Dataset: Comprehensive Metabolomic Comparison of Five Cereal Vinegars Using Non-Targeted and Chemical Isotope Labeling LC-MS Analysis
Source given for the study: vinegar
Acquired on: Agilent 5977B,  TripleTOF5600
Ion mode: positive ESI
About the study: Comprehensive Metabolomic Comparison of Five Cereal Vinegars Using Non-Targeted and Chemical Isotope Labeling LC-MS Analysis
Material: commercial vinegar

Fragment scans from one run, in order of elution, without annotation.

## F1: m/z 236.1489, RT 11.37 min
218.153: 5%, 190.163: 17%, 190.074: 5%, 173.116: 8%, 155.105: 100%,
132.079: 9%, 109.102: 34%, 107.088: 10%, 67.057: 39%, 55.056: 7%

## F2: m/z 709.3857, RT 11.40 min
709.394: 30%, 466.271: 13%, 372.183: 15%, 366.213: 10%, 353.180: 25%,
336.193: 11%, 325.194: 14%, 244.129: 100%, 240.097: 11%, 147.074: 11%

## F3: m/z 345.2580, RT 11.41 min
232.177: 25%, 214.163: 40%, 213.159: 18%, 186.171: 78%, 185.165: 74%,
87.101: 50%, 86.097: 100%, 73.084: 9%, 72.082: 51%, 70.070: 9%

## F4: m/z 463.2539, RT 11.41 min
463.247: 100%, 427.200: 4%, 263.137: 70%, 227.040: 5%, 221.123: 6%,
207.104: 7%, 173.127: 11%, 120.079: 7%, 72.082: 4%, 70.068: 16%

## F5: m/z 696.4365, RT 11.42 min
696.429: 17%, 679.430: 56%, 679.387: 100%, 587.369: 19%, 587.351: 14%,
515.299: 14%, 426.162: 15%, 396.192: 13%, 373.166: 13%, 147.102: 67%

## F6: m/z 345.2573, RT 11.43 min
232.176: 23%, 231.175: 14%, 214.160: 30%, 213.161: 16%, 186.168: 70%,
185.163: 59%, 87.101: 44%, 86.098: 100%, 73.086: 19%, 72.082: 52%

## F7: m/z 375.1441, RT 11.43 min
357.163: 31%, 329.096: 69%, 244.135: 87%, 243.138: 66%, 216.143: 100%,
215.141: 44%, 197.125: 71%, 102.056: 30%, 87.100: 48%, 86.099: 84%

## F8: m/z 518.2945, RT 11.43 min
454.132: 24%, 386.151: 27%, 358.131: 21%, 273.119: 18%, 272.163: 25%,
247.142: 24%, 219.151: 67%, 219.139: 18%, 173.092: 100%, 120.080: 30%

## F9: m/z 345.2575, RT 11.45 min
232.174: 19%, 231.169: 13%, 214.160: 31%, 213.158: 22%, 186.167: 84%,
185.164: 42%, 87.100: 45%, 86.098: 100%, 73.086: 16%, 72.082: 50%

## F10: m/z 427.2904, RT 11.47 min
427.297: 24%, 312.229: 31%, 215.138: 24%, 213.161: 100%, 197.127: 31%,
185.164: 71%, 116.072: 30%, 86.099: 36%, 72.083: 39%, 70.068: 27%

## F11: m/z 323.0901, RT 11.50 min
305.142: 100%, 265.086: 62%, 264.086: 93%, 263.080: 93%, 260.105: 62%,
242.127: 59%, 235.077: 59%, 226.114: 86%, 175.087: 63%, 144.078: 57%

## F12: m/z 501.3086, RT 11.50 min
313.231: 33%, 312.226: 56%, 288.188: 38%, 273.147: 53%, 257.184: 38%,
245.150: 87%, 213.160: 100%, 186.168: 40%, 185.160: 72%, 86.097: 53%

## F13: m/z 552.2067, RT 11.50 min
517.170: 42%, 443.130: 43%, 369.098: 82%, 351.085: 100%, 323.091: 68%,
308.063: 24%, 291.070: 22%, 263.070: 22%, 245.043: 46%, 151.038: 18%

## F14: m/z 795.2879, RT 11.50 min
795.285: 17%, 777.310: 16%, 749.221: 22%, 441.138: 43%, 409.077: 60%,
401.119: 20%, 399.175: 24%, 309.100: 100%, 177.053: 55%, 145.023: 4%

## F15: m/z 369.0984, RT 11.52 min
323.086: 19%, 297.121: 17%, 297.106: 25%, 291.064: 24%, 265.085: 100%,
237.092: 49%, 222.067: 46%, 220.055: 17%, 194.074: 37%, 193.052: 19%

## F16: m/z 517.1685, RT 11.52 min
517.173: 100%, 499.109: 4%, 471.182: 4%, 351.086: 7%, 323.092: 15%,
308.073: 7%, 263.065: 6%, 245.051: 11%, 245.031: 5%, 235.079: 5%

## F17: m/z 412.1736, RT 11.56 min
366.065: 8%, 359.101: 4%, 333.087: 4%, 244.095: 100%, 238.094: 5%,
238.046: 5%, 216.098: 8%, 198.086: 4%, 195.049: 9%, 146.058: 4%

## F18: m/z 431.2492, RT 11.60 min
300.160: 21%, 260.160: 19%, 253.155: 23%, 250.140: 20%, 242.144: 26%,
236.130: 28%, 197.126: 23%, 189.123: 16%, 144.103: 100%, 72.083: 14%

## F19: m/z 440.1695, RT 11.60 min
422.250: 17%, 422.190: 60%, 272.132: 76%, 244.098: 70%, 241.153: 17%,
216.100: 24%, 201.094: 18%, 151.037: 100%, 144.100: 26%, 123.047: 18%

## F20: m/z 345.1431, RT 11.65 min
345.148: 29%, 299.097: 35%, 239.085: 19%, 211.085: 100%, 209.072: 16%,
197.067: 16%, 186.166: 22%, 185.164: 16%, 182.083: 54%, 72.082: 16%

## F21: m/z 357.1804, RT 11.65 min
357.176: 100%, 210.072: 5%, 192.059: 9%, 166.085: 13%, 146.060: 25%,
128.049: 17%, 120.082: 30%, 103.056: 8%, 96.044: 43%, 69.072: 6%

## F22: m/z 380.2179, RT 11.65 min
380.214: 100%, 334.140: 8%, 285.181: 23%, 267.129: 31%, 221.126: 72%,
207.058: 4%, 154.087: 4%, 144.097: 5%, 136.038: 17%, 96.044: 10%

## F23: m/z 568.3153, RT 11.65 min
550.187: 32%, 453.255: 100%, 425.248: 35%, 424.246: 25%, 354.180: 88%,
353.186: 62%, 325.189: 35%, 241.098: 25%, 240.096: 27%, 183.153: 22%

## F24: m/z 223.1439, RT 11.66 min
207.033: 100%, 191.000: 79%, 189.021: 7%, 177.137: 14%, 164.982: 10%,
160.955: 7%, 149.104: 7%, 133.010: 7%, 118.999: 6%, 73.047: 6%

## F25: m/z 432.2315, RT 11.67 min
396.102: 15%, 315.141: 18%, 243.142: 12%, 225.119: 15%, 179.028: 10%,
144.104: 100%, 137.053: 22%, 98.095: 13%, 86.097: 23%, 70.067: 20%

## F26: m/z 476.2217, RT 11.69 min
476.217: 100%, 458.152: 24%, 264.137: 20%, 263.141: 31%, 217.093: 21%,
121.083: 44%, 120.080: 86%, 117.073: 23%, 116.072: 71%, 70.065: 36%

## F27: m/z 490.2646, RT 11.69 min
490.271: 29%, 472.202: 35%, 375.200: 67%, 276.138: 100%, 275.250: 20%,
263.136: 55%, 259.105: 28%, 242.086: 29%, 165.098: 30%, 120.080: 59%

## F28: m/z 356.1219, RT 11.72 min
310.171: 7%, 292.134: 4%, 266.144: 6%, 209.074: 31%, 199.087: 6%,
181.075: 100%, 179.062: 6%, 154.063: 28%, 127.051: 5%, 86.100: 9%

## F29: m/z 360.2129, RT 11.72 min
342.136: 20%, 300.134: 11%, 297.104: 9%, 229.122: 22%, 201.122: 100%,
201.079: 8%, 167.075: 8%, 142.080: 8%, 88.042: 10%, 86.098: 46%

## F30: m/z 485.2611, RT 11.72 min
485.262: 100%, 338.210: 83%, 276.193: 28%, 261.142: 62%, 215.078: 33%,
210.093: 37%, 197.130: 36%, 148.063: 76%, 144.107: 31%, 86.098: 66%

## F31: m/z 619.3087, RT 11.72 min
619.315: 100%, 601.195: 12%, 522.240: 11%, 438.230: 12%, 367.195: 13%,
360.148: 12%, 359.167: 13%, 296.168: 14%, 245.128: 10%, 217.136: 17%

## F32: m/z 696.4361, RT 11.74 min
679.418: 100%, 679.383: 63%, 652.191: 21%, 451.221: 49%, 423.201: 37%,
367.236: 62%, 244.120: 19%, 211.141: 26%, 203.127: 45%, 147.098: 28%

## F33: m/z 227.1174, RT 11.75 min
209.106: 100%, 193.076: 15%, 182.085: 7%, 181.074: 17%, 169.075: 6%,
168.067: 24%, 167.065: 10%, 154.065: 17%, 140.048: 17%, 115.054: 10%

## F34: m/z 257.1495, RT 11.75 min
183.148: 13%, 160.135: 10%, 155.154: 15%, 130.085: 100%, 86.094: 7%,
84.082: 72%, 72.082: 8%, 70.067: 73%, 56.052: 13%, 55.056: 12%

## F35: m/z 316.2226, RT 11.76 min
256.109: 10%, 245.184: 12%, 200.103: 8%, 185.135: 19%, 185.125: 12%,
175.086: 15%, 157.133: 100%, 132.104: 10%, 86.098: 100%, 81.037: 9%

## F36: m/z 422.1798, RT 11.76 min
281.104: 21%, 263.090: 100%, 245.077: 8%, 235.060: 8%, 231.062: 8%,
217.085: 11%, 204.080: 18%, 173.061: 8%, 159.083: 9%, 157.064: 9%

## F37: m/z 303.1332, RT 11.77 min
303.129: 62%, 285.146: 15%, 169.077: 23%, 158.118: 100%, 158.062: 40%,
143.067: 12%, 130.068: 19%, 86.098: 70%, 72.083: 22%, 69.072: 17%

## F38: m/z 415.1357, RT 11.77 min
415.140: 100%, 397.166: 5%, 397.139: 6%, 284.068: 5%, 269.038: 5%,
241.044: 4%, 213.164: 11%, 185.164: 10%, 86.098: 5%, 72.084: 5%

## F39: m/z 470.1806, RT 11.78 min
470.174: 100%, 452.293: 5%, 426.191: 7%, 350.130: 7%, 272.129: 28%,
244.118: 9%, 244.093: 13%, 189.128: 6%, 181.048: 34%, 141.101: 7%

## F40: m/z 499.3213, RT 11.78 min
499.329: 100%, 497.726: 5%, 481.181: 6%, 481.139: 11%, 384.157: 10%,
271.178: 9%, 221.128: 7%, 212.132: 10%, 210.123: 7%, 86.097: 9%

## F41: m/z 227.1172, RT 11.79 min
209.105: 100%, 206.087: 7%, 193.078: 16%, 182.085: 9%, 181.072: 20%,
168.068: 27%, 167.065: 10%, 154.067: 11%, 140.047: 12%, 115.053: 11%

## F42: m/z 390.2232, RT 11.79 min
357.065: 12%, 341.122: 15%, 259.124: 12%, 231.137: 38%, 219.136: 18%,
186.113: 8%, 177.058: 9%, 144.102: 100%, 98.098: 8%, 86.096: 11%

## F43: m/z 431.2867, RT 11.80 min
284.167: 24%, 282.172: 24%, 231.174: 55%, 201.126: 53%, 187.109: 19%,
183.115: 37%, 173.130: 70%, 156.084: 20%, 86.098: 100%, 72.084: 29%

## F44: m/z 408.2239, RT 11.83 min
249.154: 26%, 249.099: 76%, 221.099: 100%, 219.098: 37%, 193.076: 26%,
183.069: 29%, 176.087: 28%, 174.066: 23%, 150.088: 34%, 110.073: 33%

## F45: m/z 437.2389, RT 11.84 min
279.172: 39%, 272.158: 24%, 254.147: 36%, 226.150: 14%, 166.084: 18%,
159.075: 15%, 141.063: 16%, 131.083: 15%, 120.082: 15%, 86.098: 100%

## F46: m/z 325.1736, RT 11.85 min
325.177: 100%, 307.104: 9%, 237.111: 5%, 229.095: 4%, 226.104: 29%,
212.092: 18%, 212.078: 8%, 183.091: 5%, 173.079: 4%, 131.053: 3%

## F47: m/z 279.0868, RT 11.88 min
219.068: 6%, 201.046: 12%, 175.074: 11%, 160.051: 8%, 159.044: 6%,
149.023: 100%, 131.050: 7%, 121.029: 11%, 115.056: 5%, 65.041: 6%

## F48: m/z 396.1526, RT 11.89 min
396.157: 100%, 378.175: 11%, 378.125: 13%, 299.098: 28%, 287.129: 8%,
281.106: 11%, 167.069: 11%, 161.053: 9%, 138.054: 7%, 95.055: 9%

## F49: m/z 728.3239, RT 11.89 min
728.317: 76%, 613.241: 11%, 466.189: 29%, 369.139: 11%, 360.190: 100%,
337.150: 11%, 336.092: 6%, 263.132: 32%, 258.107: 10%, 241.080: 8%

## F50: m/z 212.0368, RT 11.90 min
197.008: 42%, 196.103: 25%, 196.006: 56%, 179.002: 100%, 169.063: 16%,
166.119: 27%, 151.006: 52%, 149.997: 17%, 123.013: 47%, 96.002: 37%

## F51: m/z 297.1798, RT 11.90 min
282.099: 23%, 281.052: 100%, 265.028: 28%, 265.014: 25%, 248.988: 82%,
207.037: 25%, 205.017: 21%, 191.001: 36%, 177.056: 38%, 145.029: 33%

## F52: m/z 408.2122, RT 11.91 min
408.209: 31%, 265.173: 14%, 249.111: 22%, 243.142: 9%, 215.142: 11%,
215.132: 8%, 166.085: 8%, 144.102: 100%, 132.092: 9%, 120.082: 18%

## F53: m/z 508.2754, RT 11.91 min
508.282: 100%, 462.203: 27%, 268.160: 31%, 223.108: 43%, 187.111: 74%,
169.082: 37%, 166.085: 61%, 159.111: 40%, 157.094: 32%, 72.084: 43%

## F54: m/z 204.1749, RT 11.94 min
204.174: 81%, 189.149: 26%, 188.142: 100%, 174.125: 19%, 173.120: 17%,
172.112: 49%, 161.117: 13%, 156.079: 6%, 146.094: 5%, 144.081: 5%

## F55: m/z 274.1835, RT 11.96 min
204.072: 29%, 201.044: 87%, 132.101: 29%, 115.095: 29%, 114.094: 56%,
91.058: 23%, 86.099: 34%, 77.038: 16%, 73.086: 64%, 72.083: 100%

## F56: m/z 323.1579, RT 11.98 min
323.161: 54%, 305.145: 100%, 259.136: 41%, 226.103: 22%, 208.070: 25%,
189.100: 24%, 140.107: 24%, 96.046: 59%, 86.099: 64%, 69.076: 19%

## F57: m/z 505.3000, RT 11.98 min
505.305: 18%, 487.221: 11%, 487.178: 16%, 362.210: 6%, 279.133: 100%,
211.147: 6%, 199.182: 6%, 183.147: 10%, 120.076: 6%, 70.066: 13%

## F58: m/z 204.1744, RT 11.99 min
204.173: 69%, 189.148: 27%, 188.142: 100%, 174.125: 13%, 173.120: 17%,
172.111: 50%, 161.120: 10%, 156.080: 6%, 146.094: 7%, 145.091: 7%

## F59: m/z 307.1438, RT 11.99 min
307.141: 100%, 261.138: 7%, 216.086: 10%, 215.081: 20%, 171.092: 52%,
169.082: 7%, 159.091: 11%, 158.083: 7%, 156.067: 16%, 155.059: 6%

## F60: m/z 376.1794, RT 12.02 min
263.139: 100%, 248.073: 6%, 233.173: 6%, 233.119: 6%, 166.092: 9%,
120.083: 17%, 118.082: 6%, 117.073: 8%, 86.098: 9%, 70.067: 50%
